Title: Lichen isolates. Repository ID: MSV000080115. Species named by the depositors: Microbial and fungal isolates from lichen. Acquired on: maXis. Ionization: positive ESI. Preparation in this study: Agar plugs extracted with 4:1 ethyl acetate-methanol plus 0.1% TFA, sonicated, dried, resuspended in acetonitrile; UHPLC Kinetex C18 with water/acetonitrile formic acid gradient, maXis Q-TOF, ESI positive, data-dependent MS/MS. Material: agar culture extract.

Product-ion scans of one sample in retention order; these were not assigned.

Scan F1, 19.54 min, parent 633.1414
(158.9618, 4%); (171.8099, 2%); (173.0775, 1%); (222.1493, 1%); (226.9524, 8%); (301.0834, 1%); (324.6738, 2%); (348.0872, 1%); (358.0875, 2%); (362.9256, 7%); (364.9370, 1%); (430.9096, 7%); (445.7476, 1%); (448.9047, 2%); (498.9026, 3%); (515.0327, 1%); (515.8867, 1%); (539.2964, 1%); (563.4590, 4%); (565.4722, 1%); (568.0349, 1%); (569.3171, 2%); (617.7515, 2%); (631.1143, 2%); (631.4385, 9%); (631.5136, 2%); (631.5936, 2%); (633.1493, 100%)

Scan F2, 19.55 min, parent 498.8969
(90.9718, 5%); (158.9631, 16%); (226.9515, 48%); (227.0140, 7%); (248.8203, 4%); (252.8931, 5%); (296.9877, 6%); (311.2484, 4%); (331.6720, 5%); (337.1424, 4%); (358.3022, 4%); (360.9556, 4%); (362.9251, 17%); (362.9701, 5%); (365.9414, 4%); (433.0399, 5%); (443.3347, 5%); (455.3110, 7%); (456.0298, 5%); (456.3114, 5%); (461.4308, 5%); (495.0224, 5%); (496.2365, 5%); (496.3266, 100%); (496.8286, 84%); (497.0526, 6%); (497.1177, 4%); (497.3320, 24%)

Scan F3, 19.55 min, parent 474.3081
(200.1394, 60%); (210.1215, 54%); (223.0877, 56%); (228.1489, 53%); (265.1672, 82%); (268.9662, 54%); (270.9714, 74%); (291.2194, 51%); (313.2709, 74%); (337.1401, 100%); (347.2040, 51%); (348.1986, 66%); (366.2689, 57%); (366.9778, 51%); (405.3781, 54%); (420.2386, 60%); (471.0850, 54%); (471.3242, 88%); (471.3987, 72%); (472.1134, 66%); (472.2071, 51%); (472.3460, 71%); (472.3944, 50%)

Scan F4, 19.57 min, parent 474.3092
(133.0786, 5%); (172.1201, 5%); (200.9479, 5%); (225.1281, 5%); (226.9504, 7%); (268.9688, 5%); (316.8878, 4%); (330.1651, 4%); (337.1306, 6%); (338.1363, 4%); (338.9823, 4%); (339.9137, 4%); (343.2648, 4%); (346.2804, 5%); (392.4423, 5%); (404.9324, 4%); (410.7928, 4%); (419.9357, 5%); (434.3528, 4%); (463.3385, 6%); (471.0917, 5%); (471.3092, 9%); (471.4019, 8%); (472.3260, 4%); (472.3617, 8%); (474.3149, 100%)

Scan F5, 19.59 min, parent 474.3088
(107.9616, 6%); (172.1205, 4%); (174.1052, 5%); (200.9531, 5%); (270.9738, 4%); (273.1635, 5%); (300.9553, 4%); (337.1382, 5%); (351.2018, 4%); (362.9242, 5%); (375.2205, 4%); (378.2221, 5%); (388.6550, 4%); (394.2112, 4%); (405.1212, 5%); (409.1934, 5%); (431.2981, 3%); (444.2901, 5%); (457.3394, 5%); (463.3134, 5%); (468.9253, 6%); (471.2444, 4%); (471.3329, 3%); (472.0595, 4%); (472.3379, 7%); (474.3130, 100%)

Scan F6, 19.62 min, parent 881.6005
(93.9245, 32%); (158.9617, 27%); (217.1053, 100%); (218.1008, 32%); (226.9494, 71%); (232.9691, 36%); (265.9649, 33%); (266.9592, 34%); (270.9741, 27%); (271.0494, 31%); (280.1388, 33%); (281.9405, 33%); (294.9367, 32%); (301.1524, 28%); (317.9275, 30%); (427.2074, 29%); (430.9012, 41%); (437.1832, 31%); (455.3167, 30%); (469.9176, 31%); (537.9131, 41%); (540.8644, 28%); (545.9494, 28%); (559.5143, 29%); (611.0076, 32%); (624.8456, 34%); (808.8472, 28%); (809.5606, 30%)

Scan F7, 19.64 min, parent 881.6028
(158.9660, 20%); (217.1049, 36%); (226.9470, 31%); (252.8778, 10%); (298.9157, 8%); (301.1980, 8%); (309.9830, 8%); (312.9300, 9%); (318.9369, 8%); (371.1616, 8%); (391.2109, 7%); (397.2492, 8%); (401.9396, 9%); (403.0660, 10%); (423.2232, 8%); (455.3256, 7%); (469.9347, 8%); (473.1022, 8%); (489.1559, 7%); (516.2405, 7%); (605.8868, 7%); (740.9184, 8%); (801.5635, 7%); (813.8494, 8%); (817.6125, 8%); (866.7431, 8%); (879.5918, 8%); (881.6155, 100%)

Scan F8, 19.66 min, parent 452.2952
(107.8773, 86%); (181.9421, 54%); (208.1849, 63%); (226.9529, 100%); (279.1545, 66%); (291.9068, 80%); (299.0605, 74%); (315.1594, 63%); (317.2014, 58%); (317.9307, 61%); (318.9336, 69%); (328.8554, 98%); (329.1911, 82%); (330.1416, 80%); (339.2700, 69%); (381.3150, 55%); (382.8400, 86%); (385.1423, 66%); (385.2282, 66%); (414.2838, 58%); (414.9890, 68%); (431.2787, 58%); (437.4593, 54%); (448.2021, 78%); (448.9398, 68%); (450.3748, 61%)

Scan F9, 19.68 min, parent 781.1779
(158.9615, 8%); (159.9712, 6%); (226.9507, 15%); (242.9160, 6%); (302.9168, 7%); (304.9919, 7%); (362.9306, 7%); (398.1696, 6%); (411.3430, 7%); (413.2505, 6%); (422.8829, 6%); (438.2080, 6%); (441.2757, 6%); (455.3054, 9%); (459.3217, 7%); (508.9337, 6%); (581.9471, 7%); (634.8762, 11%); (641.5436, 6%); (666.7915, 6%); (745.3177, 7%); (777.2197, 7%); (778.2385, 22%); (778.5623, 7%); (779.2277, 22%); (779.4536, 6%); (779.5108, 8%); (781.1892, 100%)

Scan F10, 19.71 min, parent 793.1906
(137.1108, 25%); (217.0409, 26%); (220.1985, 28%); (226.9501, 80%); (243.9435, 23%); (252.8834, 18%); (252.9689, 19%); (300.9140, 29%); (315.1547, 29%); (317.9344, 20%); (325.8401, 18%); (388.8553, 22%); (401.9326, 23%); (419.3167, 23%); (430.9193, 33%); (498.8733, 21%); (537.2551, 21%); (541.2946, 20%); (556.0872, 20%); (589.1221, 20%); (591.8644, 24%); (605.9162, 20%); (608.9182, 21%); (687.2665, 19%); (712.1998, 21%); (746.8223, 20%); (790.5660, 24%); (793.2003, 100%)

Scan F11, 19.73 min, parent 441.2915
(56.0671, 4%); (179.0721, 4%); (226.9522, 5%); (229.0846, 5%); (236.9716, 5%); (248.9016, 4%); (273.9041, 4%); (294.1507, 5%); (305.0016, 4%); (306.9059, 4%); (309.2010, 4%); (315.1474, 4%); (319.3518, 6%); (368.8020, 4%); (371.1586, 11%); (372.1656, 4%); (388.2039, 4%); (397.2162, 4%); (406.9539, 5%); (408.2631, 4%); (408.7708, 4%); (409.7895, 5%); (438.2337, 12%); (438.3654, 4%); (439.0782, 6%); (439.2347, 7%); (439.3135, 5%); (441.2957, 100%)

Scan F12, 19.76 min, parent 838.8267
(158.9653, 10%); (226.8972, 9%); (226.9505, 100%); (227.9547, 13%); (242.9194, 8%); (256.9736, 7%); (264.1733, 9%); (294.9397, 14%); (329.2372, 8%); (362.9253, 24%); (364.9181, 8%); (365.2642, 8%); (378.8965, 8%); (406.9507, 8%); (430.9138, 31%); (446.8957, 9%); (498.9088, 10%); (522.5946, 8%); (564.4783, 8%); (566.8872, 44%); (568.8989, 8%); (617.1880, 8%); (634.8760, 17%); (639.8304, 9%); (702.8619, 27%); (756.6019, 7%); (770.8462, 15%); (777.2266, 9%)

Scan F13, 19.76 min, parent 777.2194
(150.1261, 23%); (158.9637, 26%); (163.1587, 24%); (226.9522, 100%); (265.9710, 26%); (283.0428, 22%); (300.9633, 25%); (352.1953, 23%); (355.0765, 34%); (356.0698, 21%); (362.9196, 30%); (378.2498, 27%); (430.9188, 41%); (431.1040, 27%); (435.9193, 22%); (437.1918, 37%); (441.2755, 46%); (508.1678, 24%); (531.4449, 21%); (555.0276, 22%); (638.9246, 23%); (639.5435, 23%); (641.8055, 28%); (645.8051, 23%); (765.5023, 25%); (775.0087, 26%); (775.4576, 22%); (775.5186, 27%)

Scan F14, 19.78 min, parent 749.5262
(69.0480, 53%); (128.9605, 40%); (130.0000, 40%); (158.9633, 100%); (177.0518, 45%); (200.9518, 47%); (226.9501, 57%); (227.9587, 53%); (228.9561, 39%); (243.9507, 39%); (264.9963, 42%); (273.0364, 51%); (362.9283, 41%); (378.8472, 42%); (433.0869, 38%); (441.3053, 41%); (471.3267, 37%); (476.1786, 47%); (561.5565, 52%); (657.5792, 40%); (688.0886, 37%); (700.0331, 38%); (701.2449, 37%); (704.4160, 45%); (704.9708, 38%); (711.3955, 39%); (721.4426, 39%); (747.6740, 37%)

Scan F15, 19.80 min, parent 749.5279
(135.0033, 7%); (146.1223, 8%); (158.9732, 7%); (226.9539, 17%); (265.9754, 7%); (269.9731, 9%); (270.9768, 7%); (335.0814, 7%); (338.1671, 6%); (371.1654, 7%); (385.1759, 9%); (430.9311, 7%); (431.0757, 7%); (431.9067, 7%); (451.2364, 7%); (457.5154, 7%); (484.8602, 6%); (519.1569, 8%); (526.1413, 6%); (530.2260, 6%); (539.3484, 8%); (552.9533, 6%); (589.1431, 6%); (624.8719, 6%); (671.3691, 7%); (681.1928, 6%); (747.8310, 6%); (749.5351, 100%)

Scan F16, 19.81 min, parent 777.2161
(208.0297, 38%); (226.9490, 100%); (227.0537, 33%); (232.9775, 36%); (241.0896, 36%); (242.9194, 73%); (243.9380, 33%); (265.9597, 42%); (281.0396, 33%); (285.0174, 37%); (294.9442, 37%); (295.0980, 33%); (296.9815, 36%); (299.0568, 34%); (300.2075, 41%); (302.2282, 34%); (329.2378, 34%); (337.2783, 38%); (362.9348, 52%); (390.1094, 36%); (502.9863, 33%); (535.3525, 44%); (537.4919, 33%); (566.8840, 37%); (575.0544, 34%); (642.8254, 36%); (705.5057, 36%); (777.2253, 74%)

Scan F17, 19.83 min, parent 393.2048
(166.1544, 5%); (196.0971, 5%); (232.9905, 8%); (244.0370, 7%); (264.1248, 5%); (294.3185, 5%); (298.0177, 6%); (300.0759, 8%); (320.8016, 7%); (325.1367, 8%); (337.1352, 5%); (346.6741, 5%); (360.0526, 5%); (378.3233, 5%); (391.2593, 5%); (391.3205, 5%); (393.2076, 100%)

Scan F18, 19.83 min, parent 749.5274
(200.9541, 6%); (224.2219, 6%); (226.9557, 13%); (227.9495, 8%); (243.9282, 7%); (255.9313, 6%); (344.9308, 6%); (392.9325, 5%); (406.8944, 5%); (436.9422, 6%); (456.8507, 6%); (477.4377, 7%); (499.4074, 7%); (506.9257, 7%); (513.9224, 5%); (575.9320, 5%); (601.4424, 6%); (650.3906, 6%); (660.4284, 7%); (680.4231, 5%); (682.1270, 6%); (686.4379, 5%); (697.6846, 5%); (706.9407, 5%); (729.6484, 6%); (735.0939, 6%); (745.6053, 6%); (749.5324, 100%)

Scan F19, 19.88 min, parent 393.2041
(141.9466, 7%); (158.9805, 7%); (226.9510, 6%); (226.9867, 6%); (298.1409, 7%); (354.2707, 8%); (360.3353, 7%); (367.1145, 7%); (390.3126, 8%); (391.1978, 7%); (393.2083, 100%)

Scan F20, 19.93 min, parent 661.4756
(110.8409, 4%); (119.0876, 5%); (158.9634, 6%); (213.9444, 4%); (215.2360, 5%); (226.9516, 9%); (229.1243, 4%); (237.1408, 4%); (239.1464, 4%); (242.9162, 4%); (265.9675, 7%); (317.9231, 5%); (360.8654, 5%); (362.9173, 5%); (420.8800, 4%); (431.9354, 5%); (498.9188, 4%); (512.8721, 4%); (524.9865, 4%); (585.6888, 4%); (592.8102, 4%); (613.3231, 4%); (616.0074, 5%); (617.3221, 5%); (658.5598, 5%); (659.4923, 8%); (659.5827, 6%); (661.4843, 100%)

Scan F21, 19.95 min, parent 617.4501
(129.9857, 7%); (158.9617, 8%); (175.0333, 7%); (188.0044, 8%); (198.9778, 8%); (216.9145, 6%); (226.9434, 20%); (261.1051, 6%); (265.9610, 5%); (294.9395, 8%); (336.9223, 6%); (362.9286, 15%); (377.2469, 7%); (469.2847, 5%); (472.9026, 6%); (498.8858, 6%); (502.4619, 7%); (538.0433, 6%); (545.4786, 6%); (551.3561, 7%); (570.8785, 8%); (605.9201, 7%); (614.3465, 6%); (615.3829, 7%); (615.4323, 7%); (615.5280, 6%); (615.5731, 6%); (617.4567, 100%)

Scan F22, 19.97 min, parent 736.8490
(90.9791, 10%); (147.9170, 11%); (158.9651, 27%); (204.0575, 10%); (226.0217, 13%); (226.9488, 100%); (244.9137, 10%); (265.9597, 16%); (352.8910, 10%); (362.9202, 54%); (362.9575, 17%); (363.9375, 17%); (368.8968, 11%); (384.3539, 11%); (430.9125, 25%); (434.8752, 9%); (483.2111, 10%); (498.9024, 15%); (504.9355, 13%); (532.1727, 10%); (566.8145, 10%); (566.8738, 20%); (602.2018, 10%); (603.3062, 9%); (605.8973, 11%); (634.8704, 18%); (719.1090, 10%); (733.6995, 10%)

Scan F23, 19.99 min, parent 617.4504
(107.9637, 46%); (142.9610, 43%); (158.9635, 80%); (172.0421, 41%); (173.0772, 61%); (197.9687, 44%); (217.1099, 47%); (226.9531, 84%); (265.9644, 48%); (266.1111, 44%); (304.2446, 42%); (333.9740, 41%); (341.3543, 37%); (378.8962, 46%); (402.9571, 47%); (403.1649, 42%); (415.8313, 37%); (435.8773, 44%); (437.1956, 43%); (462.8769, 50%); (487.7074, 37%); (518.8381, 38%); (537.0107, 45%); (584.8981, 53%); (615.5026, 50%); (615.5414, 39%); (615.5717, 100%); (615.8878, 43%)

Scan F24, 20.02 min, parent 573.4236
(124.1466, 35%); (158.9646, 34%); (173.1246, 35%); (226.9509, 100%); (232.1072, 30%); (234.8961, 34%); (265.9684, 28%); (276.8175, 37%); (276.8440, 32%); (297.9730, 40%); (341.3292, 31%); (362.9228, 66%); (370.0649, 33%); (371.1544, 40%); (376.2974, 31%); (395.8256, 28%); (420.8794, 28%); (421.2511, 29%); (430.9087, 31%); (436.8921, 28%); (437.2665, 38%); (498.8959, 30%); (524.3157, 37%); (530.5596, 43%); (541.3738, 32%); (542.4302, 34%); (565.1687, 36%); (570.4330, 29%)

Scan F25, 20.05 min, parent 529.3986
(54.9255, 9%); (134.1163, 13%); (158.9633, 36%); (166.9737, 9%); (178.0138, 7%); (221.0204, 7%); (226.9491, 100%); (227.9541, 9%); (294.9404, 16%); (325.7576, 8%); (329.2478, 10%); (354.8894, 7%); (362.9251, 13%); (395.1802, 8%); (420.8983, 9%); (430.9125, 12%); (455.3159, 9%); (490.8773, 9%); (496.3516, 8%); (498.8885, 7%); (521.3619, 9%); (527.3083, 10%); (529.4019, 77%)

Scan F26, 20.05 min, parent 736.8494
(158.9626, 24%); (218.9230, 8%); (226.9512, 100%); (242.8723, 8%); (265.9701, 16%); (272.1285, 7%); (294.9424, 13%); (305.3496, 8%); (360.8799, 10%); (362.9245, 28%); (430.9073, 39%); (441.3018, 14%); (466.8205, 7%); (476.5201, 8%); (493.1332, 9%); (498.9063, 24%); (499.8947, 7%); (530.8849, 8%); (545.8330, 7%); (566.8857, 13%); (569.9099, 9%); (594.5114, 7%); (601.1783, 8%); (634.8642, 13%); (671.3210, 7%); (702.8562, 11%); (705.1216, 8%); (734.4459, 9%)

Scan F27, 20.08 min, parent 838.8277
(158.9630, 18%); (174.9368, 3%); (203.1556, 3%); (226.9510, 100%); (227.9515, 4%); (261.1225, 3%); (294.9352, 10%); (362.9268, 17%); (379.9130, 3%); (430.9121, 35%); (431.9173, 6%); (449.1463, 3%); (498.9033, 16%); (499.8994, 5%); (500.9152, 4%); (501.2115, 3%); (507.0881, 3%); (566.8881, 29%); (567.8958, 5%); (634.8745, 16%); (634.9485, 4%); (635.8876, 4%); (702.8649, 29%); (703.8694, 7%); (715.8453, 3%); (770.8318, 11%); (770.8539, 5%); (770.8617, 6%)
